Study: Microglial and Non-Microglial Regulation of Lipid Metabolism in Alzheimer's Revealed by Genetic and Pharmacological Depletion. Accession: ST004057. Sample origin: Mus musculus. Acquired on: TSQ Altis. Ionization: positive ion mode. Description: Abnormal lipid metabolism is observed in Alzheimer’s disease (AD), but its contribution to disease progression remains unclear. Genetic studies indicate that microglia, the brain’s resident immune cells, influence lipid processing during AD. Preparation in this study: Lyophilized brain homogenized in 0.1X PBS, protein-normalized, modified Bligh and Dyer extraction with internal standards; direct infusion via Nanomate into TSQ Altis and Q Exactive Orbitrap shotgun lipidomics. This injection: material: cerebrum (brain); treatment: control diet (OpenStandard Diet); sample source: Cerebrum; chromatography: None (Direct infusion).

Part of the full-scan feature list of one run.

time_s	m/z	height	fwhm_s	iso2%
347	749.6	5.9e5	8	-
347	700.2	2.9e5	11	-
347	866.6	2.9e5	9	-
347	676.2	2.5e5	46	-
347	938.5	2.4e5	14	-
347	900.9	2.4e5	12	-
347	950.9	2.2e5	6	-
347	660.0	2.2e5	14	-
347	702.1	2.2e5	4	-
348	894.4	3.4e5	8	-
348	893.9	2.7e5	14	-
348	928.4	2.3e5	8	-
349	618.9	2.4e5	20	-
349	946.5	2.2e5	13	-
349	916.0	3.4e5	14	-
349	873.6	2.4e5	18	-
349	881.9	2.4e5	10	-
350	601.5	2.6e5	30	-
350	872.2	2.5e5	5	-
350	998.0	2.4e5	16	-
350	871.2	2.3e5	19	-
351	878.6	4.1e5	10	-
351	684.5	3.4e5	7	-
351	685.5	3.2e5	10	-
351	880.3	2.4e5	20	-
351	705.0	2.4e5	10	-
351	730.2	2.2e5	8	-
352	804.0	5.4e5	6	-
352	623.5	3.3e5	44	-
352	882.6	2.6e5	313	-
353	898.7	4.3e5	21	-
353	852.7	2.8e5	7	-
353	744.6	2.6e5	37	-
353	861.1	2.5e5	6	-
354	671.5	3.2e5	6	-
354	700.6	2.7e5	16	-
354	709.2	2.6e5	6	-
354	709.9	2.4e5	19	-
354	868.8	2.3e5	16	-
354	826.6	6.0e5	6	-
354	670.6	3.7e5	7	-
354	705.4	2.3e5	14	-
355	983.8	3.1e5	6	-
355	704.2	2.3e5	14	-
356	749.1	3.8e5	29	-
357	691.6	2.5e5	14	-
357	713.6	2.4e5	42	-
357	902.5	2.3e5	11	-
357	697.7	2.3e5	9	-
358	747.4	4.6e5	61	-
358	951.4	2.8e5	8	-
358	880.8	2.6e5	4	-
358	776.7	9.1e5	4	-
358	778.8	6.7e5	9	-
358	955.5	3.0e5	18	-
358	726.4	2.6e5	27	-
358	882.3	2.4e5	10	-
359	673.1	5.0e5	35	-
359	891.5	2.6e5	39	-
359	869.4	2.4e5	22	-
359	949.9	2.2e5	11	-
360	827.0	2.8e5	13	-
360	909.8	2.5e5	16	-
360	677.8	2.4e5	17	-
361	924.3	3.8e5	5	-
361	881.4	2.5e5	13	-
361	720.9	2.3e5	22	-
361	863.0	2.2e5	11	-
362	737.4	7.1e5	10	-
362	675.6	3.4e5	29	-
362	888.6	2.9e5	30	-
362	892.6	2.7e5	6	-
362	923.6	2.5e5	33	-
362	917.9	2.3e5	37	-
362	916.7	2.3e5	36	-
362	824.2	3.1e5	6	-
362	711.6	3.0e5	7	-
362	843.1	2.9e5	10	-
362	938.4	2.7e5	6	-
363	897.9	2.9e5	26	-
363	669.1	2.8e5	27	-
363	941.6	2.5e5	12	-
363	937.5	2.4e5	8	-
364	940.8	2.5e5	11	-
364	725.9	2.5e5	5	-
364	712.1	2.4e5	17	-
364	889.4	2.4e5	45	-
364	929.6	2.4e5	9	-
364	880.8	2.3e5	17	-
365	672.9	4.5e5	15	-
365	861.7	2.9e5	23	-
365	890.5	2.4e5	29	-
366	786.6	8.7e5	33	-
366	824.6	4.4e5	63	-
366	615.5	4.1e5	22	-
366	616.3	3.0e5	14	-
366	957.2	2.7e5	5	-
366	878.1	2.4e5	23	-
366	955.9	2.2e5	17	-
366	730.7	4.2e5	35	-
